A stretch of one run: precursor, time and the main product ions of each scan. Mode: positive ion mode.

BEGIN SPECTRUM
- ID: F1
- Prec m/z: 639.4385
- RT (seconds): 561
#m/z (Th) | intensity
133.077 | 4
262.241 | 65
263.239 | 4
280.251 | 24
353.200 | 36
354.202 | 9
500.479 | 100
501.483 | 13
518.491 | 87
519.493 | 12
625.505 | 4
637.426 | 4
639.440 | 15
END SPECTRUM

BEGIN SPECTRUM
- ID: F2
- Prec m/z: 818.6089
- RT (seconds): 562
#m/z (Th) | intensity
104.080 | 23
132.078 | 10
146.959 | 19
184.054 | 42
613.554 | 6
635.536 | 17
636.539 | 8
759.533 | 58
760.537 | 33
761.544 | 9
763.512 | 7
798.592 | 28
799.599 | 14
800.600 | 6
815.588 | 18
816.066 | 11
816.600 | 100
818.606 | 56
END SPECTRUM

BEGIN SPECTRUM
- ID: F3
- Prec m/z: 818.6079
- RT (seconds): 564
#m/z (Th) | intensity
86.067 | 5
104.080 | 28
132.078 | 12
146.960 | 21
184.055 | 60
185.058 | 5
613.555 | 9
635.537 | 24
636.541 | 10
759.534 | 66
760.539 | 26
761.540 | 8
763.522 | 8
798.594 | 29
799.597 | 19
815.584 | 21
816.602 | 100
818.607 | 58
END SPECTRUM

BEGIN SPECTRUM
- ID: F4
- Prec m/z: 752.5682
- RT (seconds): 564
#m/z (Th) | intensity
81.040 | 27
184.054 | 69
257.213 | 97
274.241 | 67
275.225 | 23
280.252 | 100
361.264 | 57
376.313 | 23
394.325 | 24
536.477 | 23
554.493 | 74
555.498 | 38
572.508 | 46
573.509 | 27
613.553 | 69
614.558 | 29
687.486 | 27
750.545 | 48
END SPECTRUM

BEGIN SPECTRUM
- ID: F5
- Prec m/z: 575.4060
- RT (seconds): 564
#m/z (Th) | intensity
97.073 | 1
145.076 | 1
147.095 | 1
157.082 | 1
159.096 | 1
199.131 | 1
319.214 | 1
323.188 | 4
324.192 | 1
325.201 | 1
572.436 | 1
573.445 | 3
573.513 | 1
575.406 | 100
END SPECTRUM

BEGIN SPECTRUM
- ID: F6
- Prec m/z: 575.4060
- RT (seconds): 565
#m/z (Th) | intensity
93.042 | 2
95.057 | 2
109.075 | 2
119.061 | 2
121.076 | 3
135.093 | 2
145.078 | 2
149.074 | 2
219.121 | 2
321.168 | 3
323.188 | 9
324.191 | 2
325.201 | 3
331.231 | 2
356.189 | 2
572.432 | 7
573.447 | 17
575.406 | 100
END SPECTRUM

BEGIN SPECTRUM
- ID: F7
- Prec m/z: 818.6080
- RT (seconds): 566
#m/z (Th) | intensity
86.068 | 5
104.080 | 21
132.078 | 10
146.960 | 20
184.054 | 99
613.556 | 10
635.538 | 23
636.539 | 12
759.532 | 68
760.536 | 38
761.542 | 10
763.515 | 8
798.593 | 26
799.599 | 19
800.598 | 6
815.588 | 17
816.601 | 100
818.608 | 66
END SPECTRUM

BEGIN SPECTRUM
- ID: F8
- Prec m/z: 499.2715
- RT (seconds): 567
#m/z (Th) | intensity
497.392 | 100
499.271 | 90
END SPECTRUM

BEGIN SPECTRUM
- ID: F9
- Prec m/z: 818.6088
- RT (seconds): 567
#m/z (Th) | intensity
86.068 | 8
104.080 | 18
132.079 | 7
146.959 | 17
184.054 | 100
286.976 | 5
613.555 | 11
635.538 | 19
636.543 | 9
759.532 | 62
760.537 | 30
761.539 | 8
763.521 | 7
798.593 | 25
799.595 | 15
815.588 | 13
816.602 | 94
818.608 | 55
END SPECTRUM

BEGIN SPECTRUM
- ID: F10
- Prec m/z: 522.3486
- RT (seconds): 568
#m/z (Th) | intensity
121.077 | 6
124.977 | 6
177.071 | 5
179.051 | 7
184.052 | 7
184.866 | 8
235.112 | 7
268.287 | 10
296.323 | 6
323.190 | 8
407.235 | 24
408.236 | 15
501.492 | 8
502.493 | 9
519.364 | 100
519.490 | 9
520.258 | 5
520.368 | 48
END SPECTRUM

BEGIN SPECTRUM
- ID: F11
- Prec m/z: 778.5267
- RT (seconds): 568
#m/z (Th) | intensity
168.059 | 5
184.054 | 100
185.057 | 18
262.240 | 55
263.244 | 11
280.250 | 13
361.271 | 4
500.478 | 55
501.483 | 21
518.490 | 83
519.494 | 27
520.499 | 5
760.518 | 6
761.517 | 6
775.546 | 11
775.644 | 9
776.555 | 10
776.647 | 5
END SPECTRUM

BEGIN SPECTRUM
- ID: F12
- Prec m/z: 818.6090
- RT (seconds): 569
#m/z (Th) | intensity
86.067 | 6
104.080 | 13
132.078 | 9
146.959 | 19
184.055 | 100
613.555 | 9
635.538 | 17
636.540 | 9
747.502 | 9
748.510 | 6
759.534 | 65
760.538 | 33
761.545 | 7
798.593 | 23
799.598 | 16
815.578 | 7
816.602 | 77
818.608 | 57
END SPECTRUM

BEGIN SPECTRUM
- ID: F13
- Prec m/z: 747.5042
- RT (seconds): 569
#m/z (Th) | intensity
184.054 | 97
185.058 | 7
493.274 | 6
495.288 | 13
496.293 | 4
744.594 | 7
747.505 | 100
END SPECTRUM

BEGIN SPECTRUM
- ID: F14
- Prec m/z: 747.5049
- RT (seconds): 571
#m/z (Th) | intensity
184.054 | 100
185.058 | 6
495.289 | 5
744.591 | 5
745.591 | 4
747.504 | 32
END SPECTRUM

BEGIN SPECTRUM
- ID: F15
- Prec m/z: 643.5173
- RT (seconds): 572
#m/z (Th) | intensity
119.060 | 4
245.212 | 5
256.251 | 5
262.239 | 72
263.243 | 14
264.255 | 8
280.250 | 26
281.255 | 6
500.479 | 100
501.483 | 36
502.493 | 16
518.491 | 96
519.494 | 37
520.503 | 19
521.511 | 4
640.447 | 5
641.448 | 13
END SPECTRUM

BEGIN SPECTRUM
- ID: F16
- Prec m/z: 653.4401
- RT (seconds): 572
#m/z (Th) | intensity
175.092 | 4
276.254 | 5
293.180 | 4
337.167 | 58
338.172 | 16
353.199 | 6
397.191 | 79
398.195 | 20
399.209 | 9
514.501 | 8
532.510 | 10
593.417 | 18
594.420 | 8
595.427 | 6
597.447 | 5
650.539 | 5
651.537 | 4
653.439 | 100
END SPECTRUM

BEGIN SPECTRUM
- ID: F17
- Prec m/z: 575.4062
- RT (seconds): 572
#m/z (Th) | intensity
105.042 | 1
107.058 | 1
133.075 | 1
146.082 | 1
147.098 | 1
159.095 | 1
161.111 | 1
171.096 | 1
201.145 | 1
225.147 | 1
293.199 | 1
317.197 | 1
323.188 | 3
324.193 | 1
572.435 | 3
573.439 | 3
575.406 | 100
END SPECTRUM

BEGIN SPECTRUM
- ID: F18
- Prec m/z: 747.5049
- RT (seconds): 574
#m/z (Th) | intensity
184.054 | 20
185.058 | 1
313.262 | 1
491.259 | 6
492.261 | 2
493.267 | 1
497.305 | 15
498.309 | 4
744.585 | 1
745.592 | 1
747.504 | 100
END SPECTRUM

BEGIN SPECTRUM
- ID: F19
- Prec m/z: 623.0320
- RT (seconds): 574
#m/z (Th) | intensity
289.933 | 5
331.945 | 9
351.950 | 5
393.963 | 16
413.969 | 11
415.966 | 11
455.984 | 16
457.982 | 6
475.989 | 15
477.986 | 30
478.981 | 4
540.005 | 82
541.007 | 8
558.016 | 26
623.033 | 100
END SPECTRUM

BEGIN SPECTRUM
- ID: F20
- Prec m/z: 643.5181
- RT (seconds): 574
#m/z (Th) | intensity
262.239 | 66
263.243 | 14
264.253 | 9
280.251 | 26
325.204 | 5
333.197 | 5
334.300 | 5
355.179 | 5
356.183 | 5
500.480 | 100
501.484 | 34
502.493 | 16
518.490 | 97
519.493 | 33
520.504 | 17
521.510 | 5
640.443 | 9
641.432 | 13
END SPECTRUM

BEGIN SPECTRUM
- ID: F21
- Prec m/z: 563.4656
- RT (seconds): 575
#m/z (Th) | intensity
95.057 | 8
107.059 | 7
121.077 | 8
123.092 | 7
131.061 | 7
135.093 | 19
149.110 | 15
159.096 | 7
173.114 | 7
215.164 | 22
233.175 | 19
257.236 | 7
282.268 | 10
307.214 | 20
310.299 | 11
313.263 | 100
314.267 | 32
561.393 | 7
END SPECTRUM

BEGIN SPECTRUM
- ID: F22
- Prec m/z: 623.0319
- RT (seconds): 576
#m/z (Th) | intensity
289.930 | 4
331.945 | 9
351.951 | 6
393.964 | 16
413.970 | 11
415.969 | 10
455.983 | 14
457.978 | 5
475.990 | 16
477.986 | 27
540.004 | 78
541.005 | 9
558.014 | 21
623.031 | 100
END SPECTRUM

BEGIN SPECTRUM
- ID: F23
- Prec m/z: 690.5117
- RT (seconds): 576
#m/z (Th) | intensity
275.185 | 2
374.295 | 16
375.298 | 4
376.306 | 2
438.297 | 33
439.300 | 10
440.299 | 2
610.520 | 1
626.512 | 28
627.515 | 15
628.521 | 2
687.482 | 4
688.492 | 2
690.513 | 100
END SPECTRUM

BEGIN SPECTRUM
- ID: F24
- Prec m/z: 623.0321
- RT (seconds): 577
#m/z (Th) | intensity
289.932 | 5
331.945 | 8
351.951 | 5
393.963 | 17
413.972 | 9
415.967 | 10
455.983 | 14
457.977 | 5
475.989 | 16
477.985 | 25
540.004 | 76
541.008 | 8
558.016 | 25
623.032 | 100
END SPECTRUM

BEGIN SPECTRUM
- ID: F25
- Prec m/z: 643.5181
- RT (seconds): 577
#m/z (Th) | intensity
262.240 | 73
263.241 | 10
264.253 | 11
280.252 | 29
281.255 | 5
333.197 | 12
334.302 | 5
356.187 | 20
500.479 | 93
501.483 | 45
502.494 | 23
503.498 | 6
518.490 | 100
519.493 | 37
520.504 | 25
521.510 | 5
641.431 | 10
641.465 | 12
END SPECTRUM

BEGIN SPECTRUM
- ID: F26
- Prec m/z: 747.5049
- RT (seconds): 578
#m/z (Th) | intensity
184.054 | 100
185.057 | 6
497.306 | 6
603.535 | 4
744.590 | 6
747.504 | 50
END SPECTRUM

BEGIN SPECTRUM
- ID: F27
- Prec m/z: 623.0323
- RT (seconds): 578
#m/z (Th) | intensity
289.930 | 4
331.943 | 7
351.950 | 7
353.947 | 5
393.965 | 15
413.972 | 11
415.966 | 12
455.983 | 13
457.979 | 5
475.990 | 15
477.984 | 30
540.004 | 78
541.007 | 10
558.014 | 25
623.032 | 100
END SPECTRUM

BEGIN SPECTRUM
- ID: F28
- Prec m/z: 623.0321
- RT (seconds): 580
#m/z (Th) | intensity
289.931 | 6
331.944 | 8
351.951 | 7
353.950 | 4
391.969 | 4
393.964 | 16
413.969 | 9
415.966 | 12
455.984 | 17
457.978 | 4
475.991 | 18
477.986 | 31
540.004 | 75
541.007 | 9
558.016 | 26
623.032 | 100
END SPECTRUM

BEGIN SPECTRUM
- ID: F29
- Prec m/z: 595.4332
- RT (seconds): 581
#m/z (Th) | intensity
337.168 | 1
339.184 | 28
340.188 | 6
341.200 | 9
342.204 | 2
343.215 | 2
592.676 | 1
593.417 | 5
593.684 | 1
595.433 | 100
END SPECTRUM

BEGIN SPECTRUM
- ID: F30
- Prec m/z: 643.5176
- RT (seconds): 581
#m/z (Th) | intensity
262.239 | 74
263.242 | 14
264.256 | 20
280.252 | 33
356.187 | 26
357.192 | 10
500.480 | 99
501.484 | 41
502.493 | 38
503.495 | 7
518.490 | 100
519.493 | 36
520.503 | 35
521.512 | 10
581.450 | 12
627.436 | 11
640.465 | 10
641.470 | 27
END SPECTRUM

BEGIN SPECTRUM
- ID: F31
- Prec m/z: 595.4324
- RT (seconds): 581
#m/z (Th) | intensity
337.168 | 2
339.184 | 33
340.188 | 8
341.199 | 12
342.203 | 2
343.216 | 2
593.418 | 6
595.432 | 100
END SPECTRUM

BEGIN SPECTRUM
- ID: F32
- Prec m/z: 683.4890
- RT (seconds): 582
#m/z (Th) | intensity
124.019 | 7
151.054 | 9
163.055 | 11
165.071 | 17
177.071 | 12
191.089 | 7
203.089 | 15
205.104 | 4
273.172 | 9
283.159 | 9
301.169 | 28
302.170 | 6
333.196 | 100
334.200 | 20
351.282 | 5
END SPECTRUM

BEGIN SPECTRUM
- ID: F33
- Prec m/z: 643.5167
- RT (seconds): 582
#m/z (Th) | intensity
262.239 | 67
263.244 | 14
264.254 | 31
280.252 | 31
341.200 | 7
356.187 | 21
500.479 | 92
501.483 | 38
502.494 | 38
503.496 | 12
518.491 | 100
519.495 | 36
520.503 | 40
521.511 | 11
581.450 | 18
627.437 | 20
640.486 | 7
641.472 | 23
END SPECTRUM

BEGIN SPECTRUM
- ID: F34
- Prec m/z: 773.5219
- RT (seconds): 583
#m/z (Th) | intensity
184.054 | 67
185.057 | 3
223.049 | 3
299.050 | 4
355.061 | 9
359.019 | 3
497.306 | 20
498.307 | 6
517.275 | 9
771.617 | 3
773.521 | 100
END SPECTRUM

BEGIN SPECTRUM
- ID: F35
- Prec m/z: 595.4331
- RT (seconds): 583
#m/z (Th) | intensity
135.092 | 2
145.081 | 2
277.168 | 6
310.303 | 2
323.186 | 4
325.202 | 2
337.168 | 10
339.184 | 24
340.188 | 5
341.200 | 28
342.204 | 5
343.212 | 3
581.453 | 2
592.446 | 2
592.673 | 3
593.416 | 23
593.516 | 3
595.432 | 100
END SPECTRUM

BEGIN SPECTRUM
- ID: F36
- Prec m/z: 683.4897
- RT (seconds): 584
#m/z (Th) | intensity
151.053 | 9
163.055 | 14
165.070 | 23
177.072 | 12
191.088 | 6
203.090 | 14
205.102 | 5
255.162 | 4
273.172 | 11
283.157 | 17
284.161 | 4
301.168 | 33
302.172 | 9
333.196 | 100
334.200 | 21
351.282 | 6
END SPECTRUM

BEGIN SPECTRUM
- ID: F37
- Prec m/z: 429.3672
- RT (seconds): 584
#m/z (Th) | intensity
109.075 | 7
149.071 | 16
163.091 | 20
165.070 | 100
166.072 | 6
175.096 | 10
177.070 | 17
187.093 | 9
191.087 | 10
203.091 | 10
205.103 | 10
219.120 | 14
233.138 | 6
367.178 | 30
368.181 | 17
427.202 | 48
427.299 | 12
429.366 | 18
END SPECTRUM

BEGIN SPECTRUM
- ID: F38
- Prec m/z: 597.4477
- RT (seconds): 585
#m/z (Th) | intensity
277.165 | 2
339.183 | 8
341.199 | 35
342.202 | 8
343.212 | 3
594.427 | 2
595.432 | 49
597.448 | 100
END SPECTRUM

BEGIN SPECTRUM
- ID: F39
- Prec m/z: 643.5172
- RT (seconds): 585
#m/z (Th) | intensity
262.239 | 55
264.255 | 44
280.251 | 36
356.186 | 35
385.227 | 25
500.479 | 100
501.482 | 27
502.492 | 55
503.498 | 17
518.491 | 88
519.494 | 31
520.506 | 60
521.509 | 15
581.452 | 19
582.484 | 14
583.478 | 13
640.466 | 17
641.475 | 72
END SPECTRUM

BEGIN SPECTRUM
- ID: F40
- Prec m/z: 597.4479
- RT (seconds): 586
#m/z (Th) | intensity
339.185 | 8
341.199 | 36
342.203 | 8
343.212 | 3
595.432 | 56
597.448 | 100
END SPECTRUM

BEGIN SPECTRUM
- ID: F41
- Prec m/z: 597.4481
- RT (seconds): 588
#m/z (Th) | intensity
339.183 | 29
340.187 | 6
341.200 | 35
342.203 | 9
343.214 | 12
595.433 | 69
597.447 | 100
END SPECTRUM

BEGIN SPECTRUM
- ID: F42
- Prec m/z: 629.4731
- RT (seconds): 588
#m/z (Th) | intensity
323.187 | 5
325.204 | 12
327.220 | 8
357.201 | 7
371.210 | 13
373.226 | 39
374.232 | 7
375.217 | 4
567.436 | 7
626.449 | 6
626.533 | 7
627.442 | 100
627.535 | 7
629.472 | 71
END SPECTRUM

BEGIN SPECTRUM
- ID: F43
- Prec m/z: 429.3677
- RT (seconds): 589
#m/z (Th) | intensity
149.074 | 9
163.092 | 21
165.070 | 100
166.073 | 9
176.062 | 4
177.072 | 18
187.093 | 5
191.089 | 13
205.104 | 12
219.121 | 10
247.156 | 4
367.180 | 21
427.203 | 12
427.300 | 7
429.367 | 13
END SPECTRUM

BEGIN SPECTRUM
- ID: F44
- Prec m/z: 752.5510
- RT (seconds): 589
#m/z (Th) | intensity
184.053 | 27
227.167 | 8
269.213 | 8
325.203 | 30
362.269 | 9
383.362 | 9
392.289 | 11
432.309 | 9
494.292 | 9
496.303 | 17
581.454 | 14
687.490 | 9
688.544 | 23
689.556 | 12
749.518 | 28
749.618 | 9
750.548 | 20
752.550 | 100
END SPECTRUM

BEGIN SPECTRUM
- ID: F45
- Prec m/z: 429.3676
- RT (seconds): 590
#m/z (Th) | intensity
135.057 | 4
137.073 | 5
149.074 | 10
159.096 | 4
163.091 | 19
165.070 | 100
166.073 | 10
167.050 | 5
175.092 | 6
177.071 | 15
191.088 | 15
201.109 | 4
205.106 | 13
219.122 | 9
233.139 | 5
367.179 | 6
427.205 | 7
429.367 | 12
END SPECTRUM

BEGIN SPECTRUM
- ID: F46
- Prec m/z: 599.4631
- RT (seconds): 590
#m/z (Th) | intensity
340.293 | 4
341.199 | 20
342.203 | 4
343.214 | 19
596.434 | 13
597.448 | 100
599.463 | 79
END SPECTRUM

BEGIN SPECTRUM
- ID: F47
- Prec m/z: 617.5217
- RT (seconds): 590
#m/z (Th) | intensity
331.944 | 4
351.951 | 2
359.215 | 4
361.274 | 44
362.279 | 10
393.962 | 6
413.970 | 4
415.962 | 3
455.982 | 5
457.976 | 2
475.991 | 4
477.985 | 11
540.005 | 29
558.014 | 7
614.476 | 3
615.459 | 17
617.522 | 100
END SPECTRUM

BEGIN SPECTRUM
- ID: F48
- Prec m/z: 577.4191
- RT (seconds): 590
#m/z (Th) | intensity
109.074 | 4
119.061 | 4
121.077 | 4
147.095 | 4
149.109 | 5
159.096 | 4
161.109 | 3
260.223 | 12
280.255 | 4
323.190 | 15
324.184 | 3
325.207 | 9
326.205 | 4
574.428 | 6
574.477 | 5
575.363 | 4
575.415 | 12
577.419 | 100
END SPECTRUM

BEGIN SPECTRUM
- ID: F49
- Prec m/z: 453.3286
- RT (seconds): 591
#m/z (Th) | intensity
187.018 | 100
188.022 | 10
453.328 | 14
END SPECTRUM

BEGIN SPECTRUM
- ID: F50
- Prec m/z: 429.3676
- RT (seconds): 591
#m/z (Th) | intensity
135.057 | 4
137.074 | 5
149.075 | 13
163.091 | 15
165.070 | 100
166.074 | 11
175.092 | 6
177.071 | 18
191.088 | 15
205.105 | 15
219.122 | 8
233.139 | 5
367.179 | 4
429.367 | 15
END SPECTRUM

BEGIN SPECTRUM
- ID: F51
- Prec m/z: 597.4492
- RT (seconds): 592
#m/z (Th) | intensity
238.240 | 6
280.252 | 4
297.277 | 6
323.187 | 7
324.197 | 2
339.183 | 30
339.291 | 12
340.188 | 7
340.294 | 3
341.199 | 15
342.201 | 3
343.215 | 11
344.221 | 2
555.470 | 2
579.439 | 2
595.433 | 47
597.448 | 100
END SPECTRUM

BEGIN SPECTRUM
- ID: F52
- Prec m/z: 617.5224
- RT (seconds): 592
#m/z (Th) | intensity
289.933 | 4
331.945 | 7
359.217 | 6
361.275 | 53
362.279 | 11
393.964 | 16
413.972 | 8
415.965 | 13
455.981 | 18
475.989 | 11
477.985 | 24
540.003 | 70
555.435 | 6
558.013 | 20
614.458 | 10
615.465 | 37
615.586 | 4
617.522 | 100
END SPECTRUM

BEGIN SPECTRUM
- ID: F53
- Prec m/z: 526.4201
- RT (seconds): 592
#m/z (Th) | intensity
109.076 | 3
133.077 | 4
159.098 | 5
171.096 | 5
203.166 | 4
268.285 | 5
270.170 | 51
270.204 | 7
271.177 | 11
325.206 | 4
357.196 | 4
463.266 | 4
465.234 | 4
523.599 | 17
524.379 | 3
524.422 | 4
524.571 | 24
526.421 | 100
END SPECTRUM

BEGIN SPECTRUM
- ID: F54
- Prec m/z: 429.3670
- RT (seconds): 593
#m/z (Th) | intensity
137.072 | 4
149.074 | 14
163.090 | 18
165.070 | 100
166.074 | 11
175.093 | 6
177.072 | 17
187.094 | 4
191.088 | 17
205.105 | 17
219.121 | 9
233.139 | 4
367.180 | 6
427.205 | 5
429.367 | 13
END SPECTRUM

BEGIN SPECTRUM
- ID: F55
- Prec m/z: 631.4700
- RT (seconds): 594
#m/z (Th) | intensity
325.204 | 1
327.221 | 2
373.227 | 2
375.227 | 1
569.440 | 1
628.461 | 7
629.468 | 8
629.585 | 1
631.470 | 100
END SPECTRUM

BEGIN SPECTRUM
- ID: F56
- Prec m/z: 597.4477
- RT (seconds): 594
#m/z (Th) | intensity
121.077 | 3
238.238 | 6
280.249 | 3
297.277 | 5
323.186 | 8
325.204 | 3
326.206 | 3
339.183 | 47
339.293 | 9
340.188 | 9
341.199 | 25
342.203 | 9
343.215 | 15
475.363 | 3
555.475 | 7
594.414 | 3
595.433 | 45
597.447 | 100
END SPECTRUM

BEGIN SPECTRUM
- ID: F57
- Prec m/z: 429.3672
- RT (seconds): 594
#m/z (Th) | intensity
137.073 | 4
149.075 | 12
163.091 | 16
165.071 | 100
166.074 | 10
175.092 | 5
177.071 | 18
187.092 | 4
191.088 | 19
205.105 | 16
219.121 | 9
233.139 | 4
367.181 | 6
427.203 | 8
429.367 | 10
END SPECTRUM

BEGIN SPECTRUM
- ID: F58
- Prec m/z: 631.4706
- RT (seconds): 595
#m/z (Th) | intensity
161.112 | 1
325.203 | 2
327.221 | 2
357.202 | 1
369.341 | 1
371.213 | 1
372.216 | 1
373.227 | 3
374.233 | 1
375.221 | 1
628.462 | 14
629.469 | 16
629.581 | 1
631.470 | 100
END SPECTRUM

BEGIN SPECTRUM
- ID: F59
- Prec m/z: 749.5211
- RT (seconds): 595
#m/z (Th) | intensity
184.054 | 16
185.058 | 2
325.204 | 8
326.210 | 2
383.358 | 2
428.366 | 2
436.279 | 2
493.275 | 6
494.277 | 2
496.304 | 2
497.305 | 14
498.306 | 4
581.453 | 8
582.457 | 3
628.523 | 2
688.550 | 12
689.554 | 3
749.521 | 100
END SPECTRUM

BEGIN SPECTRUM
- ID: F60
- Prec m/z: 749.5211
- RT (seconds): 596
#m/z (Th) | intensity
184.054 | 7
185.057 | 1
313.263 | 2
325.203 | 2
361.266 | 1
436.281 | 1
475.323 | 1
493.274 | 8
494.276 | 3
497.305 | 16
498.309 | 5
581.458 | 1
628.528 | 1
688.552 | 3
689.554 | 1
746.591 | 1
747.594 | 1
749.520 | 100
END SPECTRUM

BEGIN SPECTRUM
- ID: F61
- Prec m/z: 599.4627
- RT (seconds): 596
#m/z (Th) | intensity
341.199 | 16
343.215 | 19
344.219 | 4
596.434 | 10
597.448 | 97
599.463 | 100
END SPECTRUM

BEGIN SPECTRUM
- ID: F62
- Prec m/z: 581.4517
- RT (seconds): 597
#m/z (Th) | intensity
121.076 | 4
157.081 | 5
159.096 | 4
171.095 | 6
183.098 | 5
211.129 | 4
267.199 | 6
323.186 | 36
324.188 | 5
325.204 | 25
326.207 | 5
327.184 | 10
327.219 | 16
328.223 | 4
578.426 | 30
578.594 | 4
579.437 | 100
581.452 | 65
END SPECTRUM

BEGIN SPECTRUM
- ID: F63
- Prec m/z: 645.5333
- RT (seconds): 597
#m/z (Th) | intensity
121.076 | 9
262.240 | 30
264.255 | 64
265.259 | 18
280.251 | 44
339.184 | 32
341.197 | 9
500.481 | 47
501.486 | 21
502.494 | 100
503.498 | 36
518.490 | 60
519.490 | 16
520.505 | 90
521.511 | 33
582.455 | 10
642.477 | 22
643.459 | 63
END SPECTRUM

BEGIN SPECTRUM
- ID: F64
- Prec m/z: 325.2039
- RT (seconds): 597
#m/z (Th) | intensity
126.015 | 13
167.975 | 19
171.095 | 18
213.152 | 12
220.848 | 12
233.883 | 12
237.092 | 14
282.303 | 19
323.135 | 23
323.179 | 13
325.203 | 100
END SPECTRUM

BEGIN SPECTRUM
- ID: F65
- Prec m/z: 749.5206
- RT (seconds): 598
#m/z (Th) | intensity
184.054 | 2
239.222 | 1
313.264 | 2
493.273 | 7
494.277 | 2
497.306 | 17
498.309 | 5
499.311 | 1
749.520 | 100
END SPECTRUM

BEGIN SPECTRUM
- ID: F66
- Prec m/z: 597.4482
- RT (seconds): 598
#m/z (Th) | intensity
161.074 | 1
237.060 | 1
322.173 | 1
323.187 | 2
324.193 | 1
339.182 | 10
340.185 | 2
341.199 | 6
342.204 | 2
343.216 | 6
344.219 | 1
563.406 | 1
579.445 | 1
594.455 | 1
595.338 | 1
595.433 | 12
597.448 | 100
END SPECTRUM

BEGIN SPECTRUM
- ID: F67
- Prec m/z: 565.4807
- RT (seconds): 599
#m/z (Th) | intensity
95.057 | 7
217.177 | 5
235.189 | 6
239.220 | 6
257.233 | 5
309.231 | 14
310.234 | 6
310.297 | 6
311.188 | 5
313.263 | 100
314.266 | 21
547.468 | 7
END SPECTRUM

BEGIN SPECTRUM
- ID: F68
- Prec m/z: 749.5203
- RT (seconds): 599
#m/z (Th) | intensity
184.055 | 6
203.034 | 1
239.222 | 1
243.072 | 1
313.263 | 2
493.274 | 9
494.277 | 2
497.306 | 19
498.309 | 5
746.548 | 1
749.520 | 100
END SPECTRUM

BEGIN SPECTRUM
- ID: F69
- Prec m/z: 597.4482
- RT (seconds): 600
#m/z (Th) | intensity
339.183 | 51
340.188 | 10
341.199 | 12
342.202 | 4
343.217 | 17
344.219 | 3
594.431 | 2
595.433 | 41
597.448 | 100
END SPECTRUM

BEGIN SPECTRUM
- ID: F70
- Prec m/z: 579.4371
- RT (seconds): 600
#m/z (Th) | intensity
323.187 | 17
324.190 | 5
325.205 | 9
577.421 | 100
579.436 | 75
END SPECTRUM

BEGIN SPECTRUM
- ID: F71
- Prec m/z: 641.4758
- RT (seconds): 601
#m/z (Th) | intensity
262.240 | 7
264.256 | 8
280.253 | 6
323.188 | 7
352.313 | 13
383.211 | 6
385.226 | 6
500.480 | 9
502.495 | 12
518.491 | 9
520.506 | 9
579.437 | 17
580.441 | 7
581.456 | 23
582.453 | 8
638.452 | 9
639.459 | 42
641.477 | 100
END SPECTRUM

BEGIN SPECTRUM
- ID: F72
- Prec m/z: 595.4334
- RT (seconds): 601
#m/z (Th) | intensity
337.168 | 5
339.184 | 100
340.187 | 24
341.197 | 15
343.216 | 11
592.424 | 12
592.673 | 10
593.436 | 18
593.679 | 4
595.432 | 93
END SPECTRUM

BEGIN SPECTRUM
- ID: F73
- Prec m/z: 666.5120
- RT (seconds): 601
#m/z (Th) | intensity
147.992 | 10
355.217 | 17
374.296 | 14
375.301 | 4
438.295 | 32
439.301 | 8
540.477 | 4
542.485 | 9
558.488 | 6
560.500 | 9
602.510 | 35
603.516 | 13
611.464 | 20
612.497 | 5
663.462 | 3
663.520 | 11
664.519 | 7
666.511 | 100
END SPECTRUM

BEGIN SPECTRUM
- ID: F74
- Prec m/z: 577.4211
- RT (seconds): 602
#m/z (Th) | intensity
107.059 | 5
109.075 | 5
145.079 | 5
147.096 | 8
149.075 | 4
161.111 | 4
163.089 | 5
175.091 | 4
319.221 | 5
321.171 | 6
323.188 | 46
324.194 | 11
325.205 | 16
327.220 | 7
574.450 | 16
575.420 | 21
575.457 | 29
577.420 | 100
END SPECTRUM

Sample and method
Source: Sarcophyton glaucum
Acquired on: maXis
Run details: genotype: clade F; latitude and longitude as deposited: 6.98 N, 134.22 E; material: soft coral tissue, dried; extract: dichloromethane-methanol (1:1); method: C18 reverse phase, ESI positive, maXis
Dataset: Sarcophyton coral samples from Palau
Repository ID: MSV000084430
